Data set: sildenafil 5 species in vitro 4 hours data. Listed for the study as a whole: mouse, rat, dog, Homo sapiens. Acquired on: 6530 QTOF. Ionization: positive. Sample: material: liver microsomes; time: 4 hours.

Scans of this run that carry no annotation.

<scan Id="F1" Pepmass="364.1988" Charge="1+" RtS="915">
<MZ>313.2390 308.9265 276.8427 226.8851 226.8172 203.0580 174.0095 159.1258 150.9546 141.1152 136.0616 135.0827 115.0166 114.9922</MZ>
<relInt>100 13 19 9 18 29 11 45 26 9 37 25 11 9</relInt>
</scan>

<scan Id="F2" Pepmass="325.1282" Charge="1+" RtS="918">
<MZ>234.8523 220.9165 220.8706 216.8646 204.8929 202.9051 193.7835 182.9076 178.8865 172.9589 162.8338 148.0878 143.9373 126.0632</MZ>
<relInt>16 36 15 22 23 100 9 68 15 11 17 34 7 23</relInt>
</scan>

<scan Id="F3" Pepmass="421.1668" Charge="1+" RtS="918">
<MZ>301.1192 300.1168 299.1150 285.1354 284.1162 283.1205 256.1157 255.1267 243.1311 238.0928 205.0133 186.0623 175.0323 106.0510</MZ>
<relInt>19 36 71 15 18 27 25 100 17 25 16 16 22 19</relInt>
</scan>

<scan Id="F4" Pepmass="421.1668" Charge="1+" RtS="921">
<MZ>300.1239 299.1162 285.1378 284.1147 283.1201 257.1093 256.1122 255.1233 239.1064 214.0518 213.0788 185.0835 166.0970 136.0820</MZ>
<relInt>17 95 29 18 52 17 14 100 15 12 10 16 14 9</relInt>
</scan>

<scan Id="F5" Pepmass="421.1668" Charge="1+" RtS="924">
<MZ>300.1115 299.1112 285.1305 283.1197 268.0973 257.1080 256.1252 255.1252 225.0769 224.0755 166.0963 150.0974 133.0574 107.0633</MZ>
<relInt>26 100 32 36 8 8 13 37 7 9 21 9 9 8</relInt>
</scan>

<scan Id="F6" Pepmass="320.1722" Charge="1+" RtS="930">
<MZ>221.7808 221.0998 220.9294 202.9045 202.0040 200.9207 198.9236 184.9574 182.9620 182.9261 168.0885 123.0492 100.1227 100.0489</MZ>
<relInt>5 9 3 22 3 9 16 4 8 11 9 6 3 100</relInt>
</scan>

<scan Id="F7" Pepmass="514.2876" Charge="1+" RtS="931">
<MZ>443.0699 440.4398 365.0992 354.4244 354.3192 354.2074 334.1275 329.1759 312.1817 236.9888 197.1277 175.1146 100.0879 100.0437</MZ>
<relInt>5 25 4 21 11 100 7 9 11 3 5 9 3 14</relInt>
</scan>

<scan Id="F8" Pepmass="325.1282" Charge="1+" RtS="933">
<MZ>264.8840 243.7751 221.0911 220.9143 206.1152 204.8945 203.0016 202.9045 176.9105 176.8823 174.9578 148.0756 131.9168 113.9620</MZ>
<relInt>16 10 8 11 7 8 6 100 20 12 51 27 20 14</relInt>
</scan>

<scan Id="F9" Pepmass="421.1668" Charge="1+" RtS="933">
<MZ>301.1068 299.1140 284.1213 283.1268 267.0816 256.1220 255.1195 205.0952 203.1077 202.0677 200.9521 180.0097 176.0754 166.0969</MZ>
<relInt>18 100 29 41 24 24 77 21 26 27 15 19 16 43</relInt>
</scan>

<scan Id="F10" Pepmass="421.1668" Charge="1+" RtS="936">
<MZ>299.1159 286.7914 285.1357 283.1169 258.1069 256.1218 255.1289 243.1035 231.8584 216.9854 215.0900 155.0627 136.0630 135.0868</MZ>
<relInt>58 16 40 66 22 35 98 30 19 21 49 37 100 15</relInt>
</scan>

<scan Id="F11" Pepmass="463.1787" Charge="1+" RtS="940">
<MZ>319.7769 318.0719 317.0696 312.1526 298.1460 296.1249 270.1086 269.1025 268.0933 256.0904 255.1121 251.0221 204.9647 137.0521</MZ>
<relInt>35 71 47 37 64 53 48 100 56 50 43 35 31 84</relInt>
</scan>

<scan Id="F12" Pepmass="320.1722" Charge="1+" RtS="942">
<MZ>256.8232 220.9190 210.8921 201.9247 183.0782 176.8976 157.9308 155.9345 151.9095 140.9604 127.0354 125.0611 105.8715 100.0442</MZ>
<relInt>12 19 12 76 22 73 10 28 21 18 51 23 15 100</relInt>
</scan>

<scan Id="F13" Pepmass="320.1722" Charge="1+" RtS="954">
<MZ>202.9135 200.9244 198.8971 196.8867 176.9187 171.0663 160.9574 160.9088 160.8782 141.0691 137.1020 110.9806 109.0289 100.0501</MZ>
<relInt>100 12 15 12 28 30 38 13 31 30 13 18 42 93</relInt>
</scan>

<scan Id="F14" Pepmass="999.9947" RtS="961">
<MZ>951.0975 835.3657 825.8962 774.7935 753.3276 602.7092 568.2986 503.6093 325.3122 325.2561 325.0466 290.9336 229.9713 112.8926</MZ>
<relInt>3 12 3 6 11 3 2 3 8 13 100 2 3 3</relInt>
</scan>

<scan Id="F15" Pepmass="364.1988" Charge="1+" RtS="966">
<MZ>328.1473 286.8738 274.8494 260.8580 253.0140 232.8728 230.9715 218.2319 214.8472 200.9153 186.9109 182.9032 139.0678 124.9396</MZ>
<relInt>100 61 12 33 24 16 28 12 30 46 22 23 38 17</relInt>
</scan>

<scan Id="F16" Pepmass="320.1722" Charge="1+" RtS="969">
<MZ>306.1322 215.8683 203.1359 203.0930 202.9105 201.0266 152.9053 147.0418 127.0352 125.0611 119.1031 119.0768 116.0992 100.0440</MZ>
<relInt>17 26 5 9 100 6 5 15 5 12 5 17 4 27</relInt>
</scan>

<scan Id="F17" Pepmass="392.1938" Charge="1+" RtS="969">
<MZ>340.8437 274.8401 256.1757 241.1137 240.0611 239.1259 232.8631 220.0240 162.1492 161.1036 136.0585 119.0574 108.0439 101.9642</MZ>
<relInt>31 19 34 29 36 24 39 33 21 29 100 23 42 26</relInt>
</scan>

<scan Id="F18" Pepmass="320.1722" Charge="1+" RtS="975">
<MZ>228.1521 220.9265 208.0566 202.9107 188.1045 186.9138 120.9851 120.9485 113.0579 113.0233 112.0306 101.0937 101.0580 100.0480</MZ>
<relInt>6 7 4 22 6 12 4 8 4 8 12 6 27 100</relInt>
</scan>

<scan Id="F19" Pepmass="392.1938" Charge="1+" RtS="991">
<MZ>272.8902 270.1139 258.8882 250.9991 248.9524 214.8493 205.0038 204.9243 192.1690 171.0903 140.0600 107.0355 105.0676 100.0494</MZ>
<relInt>7 15 7 15 12 26 7 10 17 16 22 30 21 100</relInt>
</scan>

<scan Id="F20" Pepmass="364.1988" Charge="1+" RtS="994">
<MZ>351.8086 264.8510 232.8746 222.8762 220.9158 215.8728 214.8629 210.9068 205.9012 190.8688 154.0791 150.9549 138.9668 100.0479</MZ>
<relInt>7 7 39 38 26 9 20 21 24 11 57 55 45 100</relInt>
</scan>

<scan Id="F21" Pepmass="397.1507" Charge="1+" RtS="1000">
<MZ>325.1283 322.9136 322.8563 290.8533 280.9919 280.8979 240.8539 236.0150 232.8835 224.8745 207.0465 138.0808 136.0592 109.0714</MZ>
<relInt>32 11 36 29 12 9 20 64 14 23 34 34 100 66</relInt>
</scan>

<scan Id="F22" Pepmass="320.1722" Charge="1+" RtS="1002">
<MZ>248.9333 214.8561 202.9051 185.7783 160.0879 146.0056 144.9153 134.9618 125.0615 118.9283 106.0305 101.0065 100.1015 100.0482</MZ>
<relInt>6 12 73 7 3 3 11 4 30 4 8 3 5 100</relInt>
</scan>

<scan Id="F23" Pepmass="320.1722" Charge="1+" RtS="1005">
<MZ>220.9118 202.9196 198.9309 183.9155 159.8964 138.9343 125.0558 116.9162 112.1089 112.0851 101.0457 100.1168 100.0887 100.0468</MZ>
<relInt>6 12 24 7 11 5 12 8 7 5 35 3 8 100</relInt>
</scan>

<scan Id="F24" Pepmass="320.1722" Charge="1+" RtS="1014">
<MZ>258.0925 256.8214 242.8963 235.1038 228.8882 220.9187 202.9130 198.9290 179.9719 154.9897 130.9747 121.0398 114.9415 100.0456</MZ>
<relInt>48 43 17 30 14 11 19 35 17 31 20 26 20 100</relInt>
</scan>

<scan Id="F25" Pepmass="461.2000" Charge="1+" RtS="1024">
<MZ>377.1312 313.1645 312.1586 311.1517 300.1193 299.1153 285.1313 284.1254 283.1208 282.1126 269.1367 255.1232 254.0823 166.0995</MZ>
<relInt>4 4 13 16 4 17 5 26 100 7 3 10 10 3</relInt>
</scan>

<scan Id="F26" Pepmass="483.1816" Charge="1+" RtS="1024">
<MZ>364.7606 346.7734 336.3729 334.1385 316.1983 313.8898 306.1007 303.6854 300.8810 232.8745 215.0889 180.1061 175.9937 165.9348</MZ>
<relInt>15 13 9 78 8 10 100 8 13 12 12 41 11 8</relInt>
</scan>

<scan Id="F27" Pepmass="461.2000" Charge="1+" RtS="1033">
<MZ>377.1295 313.1630 312.1589 311.1523 300.1206 299.1151 285.1328 284.1255 283.1213 282.1126 256.1144 255.1220 254.0823 166.0981</MZ>
<relInt>4 5 13 16 3 14 7 25 100 6 3 11 9 4</relInt>
</scan>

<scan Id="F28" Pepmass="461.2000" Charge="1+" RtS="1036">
<MZ>377.1292 313.1642 312.1576 311.1518 300.1155 299.1165 285.1322 284.1252 283.1210 282.1124 256.1129 255.1223 254.0824 166.0989</MZ>
<relInt>3 5 13 18 3 14 5 25 100 6 4 12 9 4</relInt>
</scan>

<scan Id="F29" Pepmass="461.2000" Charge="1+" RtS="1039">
<MZ>377.1277 313.1640 312.1580 311.1522 300.1176 299.1150 285.1320 284.1250 283.1205 282.1134 269.1347 255.1221 254.0836 166.0985</MZ>
<relInt>4 4 13 16 4 15 6 24 100 5 3 9 10 4</relInt>
</scan>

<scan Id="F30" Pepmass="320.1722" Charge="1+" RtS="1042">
<MZ>287.1669 268.8253 228.0338 208.8259 202.9785 202.9143 191.1148 186.9349 173.0671 168.9118 141.0633 136.0498 101.0415 100.0472</MZ>
<relInt>7 18 11 7 14 100 15 24 16 13 10 12 38 71</relInt>
</scan>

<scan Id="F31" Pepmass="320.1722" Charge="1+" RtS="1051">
<MZ>315.0933 228.9302 202.9086 184.8937 173.0696 160.9580 143.9929 140.0666 125.0601 113.0930 113.0574 101.0592 100.1126 100.0451</MZ>
<relInt>6 7 73 30 36 20 13 6 23 8 23 35 26 100</relInt>
</scan>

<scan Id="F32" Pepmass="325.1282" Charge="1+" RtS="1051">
<MZ>221.0984 220.9153 220.8790 220.8050 202.9089 194.9709 188.9294 140.0644 136.0775 135.1144 134.9638 126.9446 111.0424 103.9479</MZ>
<relInt>10 44 24 28 59 69 32 22 32 10 55 14 100 31</relInt>
</scan>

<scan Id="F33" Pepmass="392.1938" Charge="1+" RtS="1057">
<MZ>367.7163 300.8072 285.1403 256.8321 222.0333 219.9626 216.9815 216.9230 193.0267 176.0675 159.0993 132.9349 106.0673 100.0526</MZ>
<relInt>12 26 28 75 40 53 11 100 11 12 26 25 42 53</relInt>
</scan>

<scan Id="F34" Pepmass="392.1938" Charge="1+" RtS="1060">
<MZ>311.9788 271.1124 213.8717 181.1015 176.9184 173.0884 173.0527 152.8993 149.1175 136.9336 123.0603 105.0672 101.0533 100.0483</MZ>
<relInt>24 15 18 13 10 10 34 41 23 35 26 62 100 60</relInt>
</scan>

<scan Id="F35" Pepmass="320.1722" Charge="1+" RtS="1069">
<MZ>305.7462 256.8286 227.8633 222.8922 220.9158 215.1221 202.9139 172.9577 171.0681 168.0984 134.0498 129.0118 121.9524 100.0488</MZ>
<relInt>17 19 15 18 70 21 22 55 34 29 36 26 32 100</relInt>
</scan>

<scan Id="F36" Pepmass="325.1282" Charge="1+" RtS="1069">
<MZ>305.7023 244.8799 220.9167 208.8466 205.2164 202.9090 198.0289 197.8616 191.1629 175.0532 155.0761 121.0612 105.0691</MZ>
<relInt>6 42 16 5 8 100 7 16 6 6 43 52 41</relInt>
</scan>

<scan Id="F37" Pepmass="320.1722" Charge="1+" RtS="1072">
<MZ>277.1493 246.0277 243.0916 220.9161 215.8715 202.9158 162.1048 158.9467 158.9187 112.9730 111.0776 101.0489 100.9620 100.0461</MZ>
<relInt>49 50 15 61 12 27 12 14 39 10 20 100 12 16</relInt>
</scan>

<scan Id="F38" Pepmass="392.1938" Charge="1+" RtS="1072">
<MZ>292.8593 272.9712 232.8607 227.0641 216.8526 215.8558 207.0751 198.9399 136.8753 129.8778 121.0963 117.0536 101.0521 100.0450</MZ>
<relInt>22 13 61 17 12 14 100 55 62 30 67 20 17 28</relInt>
</scan>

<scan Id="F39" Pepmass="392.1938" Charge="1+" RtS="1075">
<MZ>356.8130 344.3339 252.8948 216.9095 202.9082 195.8957 172.0517 159.2065 151.0938 136.0551 123.0578 122.0578 113.0603 100.0478</MZ>
<relInt>14 5 9 12 15 25 5 6 35 32 25 16 28 100</relInt>
</scan>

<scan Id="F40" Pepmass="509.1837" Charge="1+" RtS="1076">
<MZ>320.0800 311.1417 299.1167 297.0201 284.1278 283.1245 282.1053 267.1069 266.1049 265.0779 255.1138 225.0916 208.9771 129.0984</MZ>
<relInt>28 33 15 26 15 100 36 37 23 15 18 15 27 18</relInt>
</scan>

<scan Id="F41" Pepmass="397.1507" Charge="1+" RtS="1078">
<MZ>357.7645 326.8989 326.8463 326.6546 280.9073 243.0432 221.0413 177.8680 157.8564 153.0474 152.9029 136.0393 120.9224 109.0006</MZ>
<relInt>5 9 15 24 55 7 23 6 6 7 100 25 9 6</relInt>
</scan>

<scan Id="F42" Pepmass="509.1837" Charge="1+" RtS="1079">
<MZ>418.1362 393.1245 365.0839 312.1559 311.1511 299.1125 284.1249 283.8129 283.1191 282.1151 270.1461 239.0868 215.1790 211.1025</MZ>
<relInt>10 27 24 9 21 10 22 7 100 11 7 7 9 8</relInt>
</scan>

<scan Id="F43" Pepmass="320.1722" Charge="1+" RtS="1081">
<MZ>303.1559 277.1372 220.9176 203.9069 202.9116 202.0732 188.9051 188.0917 144.0477 142.8808 141.9006 126.0641 108.9744 100.0482</MZ>
<relInt>18 14 39 9 19 5 8 6 6 11 7 15 11 100</relInt>
</scan>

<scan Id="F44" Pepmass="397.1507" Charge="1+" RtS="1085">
<MZ>251.9373 223.1002 213.8416 213.1323 201.9297 176.0708 175.8920 160.9330 152.9242 151.0449 145.0754 144.9523 136.0623 133.0805</MZ>
<relInt>50 13 17 35 9 39 13 19 17 43 24 33 25 100</relInt>
</scan>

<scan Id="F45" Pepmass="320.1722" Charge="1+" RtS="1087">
<MZ>253.1788 247.1284 202.9169 198.8978 189.9446 183.0591 155.1434 155.0797 152.9058 142.9383 125.0129 107.0481 101.0500 100.0495</MZ>
<relInt>7 7 88 20 9 36 7 55 6 42 94 44 10 100</relInt>
</scan>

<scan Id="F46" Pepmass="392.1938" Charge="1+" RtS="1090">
<MZ>373.9613 287.8322 282.8813 194.1004 177.1629 169.0408 163.0256 146.0137 145.1047 136.0667 130.0722 120.0217 107.0475 100.0472</MZ>
<relInt>7 31 37 11 14 10 15 12 12 16 8 21 17 100</relInt>
</scan>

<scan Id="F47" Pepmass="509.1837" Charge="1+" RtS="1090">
<MZ>432.7637 312.1467 311.1547 299.1097 290.8187 284.1201 283.1194 254.0816 175.0689 151.0827 140.0689 131.0611 107.0590 100.0474</MZ>
<relInt>11 22 35 13 7 9 100 8 10 12 13 7 7 7</relInt>
</scan>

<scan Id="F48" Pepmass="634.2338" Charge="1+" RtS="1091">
<MZ>600.2115 599.2147 598.2141 445.1488 418.1467 393.1253 377.1194 375.1152 312.1463 311.1534 204.0855 197.0872 163.0503 110.0689</MZ>
<relInt>20 39 26 21 22 21 80 21 29 100 24 45 21 52</relInt>
</scan>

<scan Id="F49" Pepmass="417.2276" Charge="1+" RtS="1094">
<MZ>383.8867 330.8686 302.1104 285.8657 277.9010 255.1363 235.1481 233.1274 196.0819 194.0001 108.1375 108.1041 108.0140 101.0202</MZ>
<relInt>2 6 5 9 3 8 14 6 3 7 13 4 100 5</relInt>
</scan>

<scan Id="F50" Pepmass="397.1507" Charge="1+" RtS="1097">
<MZ>348.9064 325.1173 280.8811 262.8879 259.0182 253.9080 187.9244 167.0844 149.9147 144.9193 141.0706 136.0571 132.0839 111.9306</MZ>
<relInt>11 46 51 15 5 7 23 24 9 21 40 100 24 7</relInt>
</scan>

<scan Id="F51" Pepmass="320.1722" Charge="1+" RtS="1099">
<MZ>278.1671 263.1305 203.0734 202.9108 171.0587 169.0749 158.8955 157.9593 149.0986 144.9121 141.9087 141.0685 126.0584 100.0440</MZ>
<relInt>17 24 15 47 25 38 35 23 18 46 24 11 26 100</relInt>
</scan>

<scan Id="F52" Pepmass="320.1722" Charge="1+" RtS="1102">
<MZ>272.8662 202.9064 199.9472 184.8941 183.8494 175.0783 165.0828 164.9288 140.9613 139.0777 133.8872 125.0530 111.8914 101.0605</MZ>
<relInt>9 23 7 16 13 9 8 100 13 10 7 24 8 17</relInt>
</scan>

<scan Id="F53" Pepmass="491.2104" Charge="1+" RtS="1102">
<MZ>405.1439 404.1396 377.1258 331.0924 326.1745 325.1577 313.1547 312.1618 311.1535 297.1440 284.1252 283.1234 254.0822 100.0956</MZ>
<relInt>18 33 11 12 13 11 9 100 17 9 17 22 11 11</relInt>
</scan>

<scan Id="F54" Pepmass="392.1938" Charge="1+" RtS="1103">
<MZ>373.1380 267.7322 247.8170 240.8702 238.9050 230.9037 224.8434 220.1091 196.0704 158.9649 152.8993 135.0867 101.0550 100.0494</MZ>
<relInt>12 7 38 40 9 42 31 8 8 15 22 19 9 100</relInt>
</scan>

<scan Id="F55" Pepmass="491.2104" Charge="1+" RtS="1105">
<MZ>405.1424 404.1398 378.1371 377.1251 349.0933 331.0915 326.1748 313.1629 312.1598 311.1495 285.1212 284.1219 283.1221 140.0644</MZ>
<relInt>22 46 9 17 12 8 8 29 100 36 8 13 50 14</relInt>
</scan>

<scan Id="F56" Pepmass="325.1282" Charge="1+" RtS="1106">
<MZ>274.9030 221.2678 220.9183 220.8802 182.0943 179.0151 163.9957 153.0588 152.9502 150.9025 132.9167 121.0120 120.8764 111.8776</MZ>
<relInt>6 24 24 15 16 33 34 33 28 14 35 11 100 18</relInt>
</scan>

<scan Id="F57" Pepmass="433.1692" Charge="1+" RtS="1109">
<MZ>300.1137 299.1144 284.1279 283.1219 269.1105 256.1221 255.1248 253.0705 239.0957 225.0794 212.0651 166.1006 155.0551 136.0511</MZ>
<relInt>18 100 34 75 14 32 76 11 17 15 28 22 9 21</relInt>
</scan>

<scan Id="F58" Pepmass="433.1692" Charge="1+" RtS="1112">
<MZ>300.1112 299.1142 285.1303 284.1197 283.1165 272.1199 256.1270 255.1264 209.0944 185.0916 169.0736 166.0997 105.0338 100.0288</MZ>
<relInt>24 100 11 10 45 13 23 66 8 8 8 25 10 10</relInt>
</scan>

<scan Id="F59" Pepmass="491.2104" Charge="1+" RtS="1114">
<MZ>405.1458 404.1401 377.1272 331.0880 325.1733 313.1629 312.1602 311.1519 299.1165 297.1364 284.1284 283.1192 255.1267 100.0961</MZ>
<relInt>14 47 19 10 8 22 100 45 8 12 25 39 7 20</relInt>
</scan>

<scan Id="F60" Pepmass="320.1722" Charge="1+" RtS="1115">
<MZ>289.7603 234.8123 231.8543 215.8629 212.8559 202.9039 198.8846 188.9334 171.0947 154.9768 146.9282 138.9965 125.0627 100.0480</MZ>
<relInt>29 14 8 11 13 74 31 21 8 9 22 10 31 100</relInt>
</scan>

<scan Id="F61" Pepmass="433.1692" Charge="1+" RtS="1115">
<MZ>300.1204 299.1153 285.1335 284.1160 283.1197 256.1284 255.1229 246.8971 226.0861 225.0751 221.0357 198.1099 167.1050 166.0945</MZ>
<relInt>25 100 9 9 26 18 69 7 12 13 7 7 6 14</relInt>
</scan>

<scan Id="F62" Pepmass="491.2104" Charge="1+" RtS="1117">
<MZ>406.1412 405.1426 404.1400 377.1324 326.1745 314.1638 313.1616 312.1586 311.1528 297.1320 284.1239 283.1233 282.1187 100.0964</MZ>
<relInt>7 15 65 16 8 7 24 100 32 11 17 36 7 16</relInt>
</scan>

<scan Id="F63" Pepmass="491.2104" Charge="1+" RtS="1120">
<MZ>406.1439 405.1440 404.1402 377.1304 365.0950 326.1789 313.1588 312.1587 311.1499 297.1334 284.1242 283.1200 282.1100 100.0953</MZ>
<relInt>7 14 56 18 8 7 31 100 36 7 19 46 7 25</relInt>
</scan>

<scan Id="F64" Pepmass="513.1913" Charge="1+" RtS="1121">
<MZ>392.1810 348.1523 336.1493 335.1443 334.1404 321.1180 320.1138 319.1170 197.1379 187.1379 157.0999 124.0518 121.1022 105.0740</MZ>
<relInt>13 14 25 36 100 10 16 39 11 13 11 10 14 21</relInt>
</scan>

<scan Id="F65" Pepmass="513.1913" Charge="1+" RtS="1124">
<MZ>426.1149 392.1652 382.0987 336.1410 335.2401 335.1461 334.1418 319.1192 302.1945 251.1757 229.1540 227.1394 201.1653 118.0542</MZ>
<relInt>9 11 11 14 13 58 100 41 11 25 10 12 11 12</relInt>
</scan>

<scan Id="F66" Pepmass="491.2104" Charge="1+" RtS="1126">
<MZ>406.1345 405.1443 404.1396 377.1277 326.1773 325.1698 313.1629 312.1595 311.1511 297.1344 284.1286 283.1203 282.1128 100.0962</MZ>
<relInt>8 15 52 15 10 7 24 100 43 15 20 48 11 13</relInt>
</scan>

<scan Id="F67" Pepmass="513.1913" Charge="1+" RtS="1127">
<MZ>392.1726 375.9789 352.1409 348.1533 335.1464 334.1454 333.1320 320.1210 319.1187 295.1974 251.1758 161.1376 145.0945 100.0477</MZ>
<relInt>9 6 8 7 40 100 13 12 38 10 7 13 11 15</relInt>
</scan>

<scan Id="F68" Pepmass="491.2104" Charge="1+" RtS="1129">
<MZ>405.1426 404.1420 378.1296 377.1310 331.0848 326.1702 313.1606 312.1591 311.1535 299.1252 297.1325 284.1279 283.1213 100.0950</MZ>
<relInt>15 41 6 19 6 7 23 100 30 5 12 14 32 23</relInt>
</scan>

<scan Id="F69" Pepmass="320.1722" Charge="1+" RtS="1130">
<MZ>312.6917 291.8715 202.9096 188.0809 184.9048 178.0512 172.1941 172.1038 171.0679 151.0795 119.8824 112.9734 102.9411 100.0470</MZ>
<relInt>7 7 41 15 86 42 7 14 25 42 16 26 74 100</relInt>
</scan>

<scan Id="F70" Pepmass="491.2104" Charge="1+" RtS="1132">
<MZ>405.1439 404.1422 377.1302 331.0888 325.1711 313.1612 312.1594 311.1535 285.1361 284.1273 283.1212 282.1139 254.0747 100.0956</MZ>
<relInt>11 45 18 7 6 25 100 39 6 14 45 6 6 20</relInt>
</scan>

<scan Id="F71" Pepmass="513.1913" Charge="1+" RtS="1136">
<MZ>480.2600 455.1810 392.1774 375.8217 354.0751 335.1517 334.1420 324.9950 319.1241 175.1426 163.1112 157.1043 155.0661 117.0498</MZ>
<relInt>56 36 37 40 37 53 80 29 100 36 42 31 42 31</relInt>
</scan>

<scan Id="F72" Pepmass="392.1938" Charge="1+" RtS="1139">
<MZ>298.9337 276.0862 266.1002 234.8328 231.0876 229.1119 216.8938 214.8594 178.9975 166.9547 165.0772 162.1264 101.0412 100.0448</MZ>
<relInt>21 7 5 16 10 8 5 29 18 29 41 9 34 100</relInt>
</scan>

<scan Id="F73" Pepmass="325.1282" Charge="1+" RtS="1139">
<MZ>285.1913 227.8553 220.9284 214.8778 202.9103 194.8978 186.9112 170.8682 135.0396 122.9754 117.9700 107.9736 105.0687 102.1338</MZ>
<relInt>11 20 17 15 100 16 10 19 35 11 12 23 45 11</relInt>
</scan>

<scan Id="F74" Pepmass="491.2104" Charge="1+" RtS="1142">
<MZ>405.1375 404.1427 352.1724 326.1749 313.1588 312.1602 311.1540 298.1288 285.1325 283.1199 239.0982 193.1128 166.1002 100.0936</MZ>
<relInt>24 59 8 8 23 100 20 8 8 21 10 8 10 13</relInt>
</scan>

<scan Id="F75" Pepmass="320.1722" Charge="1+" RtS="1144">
<MZ>276.7107 275.3306 228.8262 202.9115 158.9318 158.9109 122.9624 121.0641 120.1352 119.0292 111.0374 111.0002 109.0693 100.0492</MZ>
<relInt>8 5 5 13 7 9 8 7 6 20 5 30 12 100</relInt>
</scan>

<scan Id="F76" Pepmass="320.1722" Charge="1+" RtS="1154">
<MZ>279.9727 264.1640 244.8702 214.8617 202.9094 198.9323 184.9039 172.9523 131.0484 125.0575 117.8610 102.0691 100.9163 100.0476</MZ>
<relInt>11 15 36 46 56 60 10 23 36 9 30 21 23 100</relInt>
</scan>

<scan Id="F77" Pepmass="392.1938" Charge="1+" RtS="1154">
<MZ>385.3484 303.8047 254.8358 213.9487 204.9504 198.1488 175.0536 164.9261 161.1028 156.8889 136.0604 109.0558 100.0722 100.0471</MZ>
<relInt>100 14 20 14 30 14 49 13 13 38 43 27 12 20</relInt>
</scan>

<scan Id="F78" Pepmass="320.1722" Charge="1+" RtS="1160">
<MZ>257.0179 220.9236 202.9412 202.9108 199.1011 198.9194 192.0833 183.0139 168.8976 131.0843 129.9414 125.0540 112.9685 100.0480</MZ>
<relInt>12 35 9 14 8 13 14 13 8 21 4 50 6 100</relInt>
</scan>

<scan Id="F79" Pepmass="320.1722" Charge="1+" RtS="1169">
<MZ>290.1879 202.9049 190.9064 186.0714 162.9076 160.8895 158.1059 140.9574 123.0832 120.9545 116.9423 112.8767 100.9341 100.0511</MZ>
<relInt>13 60 43 26 32 38 22 26 18 14 18 17 29 100</relInt>
</scan>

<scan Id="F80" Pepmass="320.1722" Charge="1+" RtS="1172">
<MZ>242.0290 230.2237 208.0750 202.9017 198.9471 184.9309 184.8960 164.8738 145.0183 125.0615 118.0917 114.8970 101.0551 100.0495</MZ>
<relInt>12 13 11 18 9 34 29 12 22 10 22 8 29 100</relInt>
</scan>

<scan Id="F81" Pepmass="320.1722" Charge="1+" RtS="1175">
<MZ>289.1784 282.8367 279.1257 226.0123 207.1009 202.9148 193.8342 158.9268 153.9772 143.8726 125.0550 109.0403 101.9475 100.0466</MZ>
<relInt>7 7 6 6 14 59 6 17 13 21 29 17 9 100</relInt>
</scan>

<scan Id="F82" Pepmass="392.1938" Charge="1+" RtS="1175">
<MZ>358.7614 321.0762 287.8202 228.2300 220.9294 187.0780 181.9284 175.9366 166.8745 157.1730 128.0601 113.0575 100.1341 100.0490</MZ>
<relInt>4 4 19 5 9 38 5 4 12 7 30 33 5 100</relInt>
</scan>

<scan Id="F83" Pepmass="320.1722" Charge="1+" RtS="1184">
<MZ>240.8685 202.9062 198.9725 198.9226 195.0815 186.9316 156.1028 131.0832 126.9016 125.0615 121.1000 118.0876 100.0513 100.0030</MZ>
<relInt>13 100 8 55 26 22 9 63 26 75 10 12 46 14</relInt>
</scan>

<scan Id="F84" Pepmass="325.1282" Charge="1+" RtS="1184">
<MZ>264.8787 252.7946 205.8827 202.9162 194.8753 191.0760 184.9250 164.8719 161.0704 138.9875 138.9566 125.1077 121.0997 120.9527</MZ>
<relInt>42 30 26 100 30 13 14 34 28 12 30 25 45 13</relInt>
</scan>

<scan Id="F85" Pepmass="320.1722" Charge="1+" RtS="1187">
<MZ>279.1477 264.1782 232.0825 204.8920 202.8858 190.1736 188.9164 186.9154 152.9122 127.0786 110.9708 101.0439 100.1268 100.0490</MZ>
<relInt>11 19 12 20 39 10 8 12 43 24 13 78 12 100</relInt>
</scan>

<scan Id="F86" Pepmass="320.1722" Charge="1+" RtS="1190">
<MZ>297.9923 274.8312 240.8548 184.9071 170.1068 153.1351 142.9872 140.9518 132.9574 122.0597 118.0803 101.9367 101.0524 100.0498</MZ>
<relInt>15 20 22 21 13 12 11 15 39 34 25 30 67 100</relInt>
</scan>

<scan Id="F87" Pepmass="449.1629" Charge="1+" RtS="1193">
<MZ>313.1565 312.1589 311.1579 284.1281 283.1216 269.1013 256.0953 255.1243 255.0314 239.1008 220.1272 143.0465 133.0887 102.0336</MZ>
<relInt>19 100 15 30 34 5 9 12 5 4 6 4 9 4</relInt>
</scan>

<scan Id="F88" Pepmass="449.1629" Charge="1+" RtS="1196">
<MZ>349.1004 331.0920 323.9107 313.1559 312.1592 311.1549 299.1180 284.1285 283.1210 255.1129 239.0963 227.0957 213.0834 100.0437</MZ>
<relInt>5 7 6 15 100 13 9 23 46 13 5 6 6 8</relInt>
</scan>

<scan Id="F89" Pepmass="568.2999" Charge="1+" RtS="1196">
<MZ>493.8679 488.0427 464.8223 440.8604 388.2706 382.3513 337.0881 319.1608 319.1123 173.1722 140.1106 140.0724 109.0718 100.0472</MZ>
<relInt>3 5 10 4 4 3 3 4 7 3 3 5 38 100</relInt>
</scan>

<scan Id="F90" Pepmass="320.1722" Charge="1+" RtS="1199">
<MZ>277.8560 220.9147 186.0285 170.8989 160.8622 156.0879 154.9952 142.0794 140.9832 130.8723 126.0743 126.0246 100.8762 100.0490</MZ>
<relInt>10 25 18 10 17 31 14 19 5 13 10 13 10 100</relInt>
</scan>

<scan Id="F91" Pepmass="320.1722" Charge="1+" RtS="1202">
<MZ>244.8773 240.8337 224.1584 220.9596 202.9267 202.9023 197.1023 171.0696 159.9099 158.9288 152.8953 132.9746 124.9877 100.0480</MZ>
<relInt>7 6 10 46 18 30 18 18 18 10 6 27 41 100</relInt>
</scan>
